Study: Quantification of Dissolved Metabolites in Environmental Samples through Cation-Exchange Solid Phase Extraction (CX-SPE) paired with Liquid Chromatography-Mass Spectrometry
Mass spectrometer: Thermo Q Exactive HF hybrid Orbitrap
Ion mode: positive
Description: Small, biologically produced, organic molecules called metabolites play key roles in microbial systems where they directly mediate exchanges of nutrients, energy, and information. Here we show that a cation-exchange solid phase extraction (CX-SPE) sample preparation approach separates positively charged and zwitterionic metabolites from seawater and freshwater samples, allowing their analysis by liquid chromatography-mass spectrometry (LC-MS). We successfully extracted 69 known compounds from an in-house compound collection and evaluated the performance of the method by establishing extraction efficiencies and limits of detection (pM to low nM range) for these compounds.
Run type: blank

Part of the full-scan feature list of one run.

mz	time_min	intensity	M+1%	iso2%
60.058	17.31	5.6e5	-	-
60.058	17.52	5.4e5	-	-
60.058	17.57	5.6e5	-	-
111.092	17.65	3.2e5	-	-
87.092	17.65	2.1e5	-	-
60.064	17.78	1.9e6	-	-
60.058	17.78	5.9e5	-	-
60.058	18.10	5.9e5	-	-
198.001	18.23	4.0e5	-	-
60.058	18.61	5.9e5	-	-
197.017	18.66	2.5e5	-	-
179.990	18.72	1.1e5	-	-
143.040	18.97	1.7e6	-	-
269.125	19.03	2.6e5	9	5
60.058	19.24	5.7e5	-	-
297.960	19.34	1.1e5	-	-
87.092	19.52	1.2e5	-	-
162.009	19.84	1.8e5	-	-
179.035	19.96	1.8e5	-	-
102.013	20.20	2.0e5	-	-
374.904	20.85	1.6e5	-	-
120.024	20.87	4.3e5	-	-
141.051	21.03	2.4e5	-	-
168.946	21.06	1.0e5	-	-
124.041	21.13	1.3e5	-	-
296.926	21.13	1.1e5	-	-
174.001	21.13	1.1e5	-	-
234.918	21.14	1.1e5	-	-
186.944	21.14	1.1e5	-	-
125.038	21.18	1.5e5	-	-
139.018	21.24	1.8e5	-	-
137.050	21.24	1.3e5	-	-
123.041	21.34	9.8e5	5	1
161.050	21.34	6.4e5	-	-
164.067	21.34	5.4e5	-	-
119.040	21.34	4.2e5	-	-
97.992	21.42	1.7e5	-	-
87.092	21.53	3.2e6	-	-
111.092	21.53	2.3e6	-	-
103.087	21.53	1.3e6	-	-
126.103	21.53	1.1e6	-	-
109.076	21.53	5.4e5	-	-
117.103	21.53	3.8e5	-	-
113.108	21.53	3.4e5	-	-
127.087	21.53	3.1e5	-	-
115.087	21.53	2.9e5	-	-
150.103	21.53	2.5e5	-	-
99.092	21.53	2.4e5	-	-
129.102	21.53	1.8e5	-	-
89.071	21.53	1.8e5	-	-
138.103	21.53	1.7e5	-	-
101.108	21.53	1.4e5	-	-
96.081	21.53	1.2e5	-	-
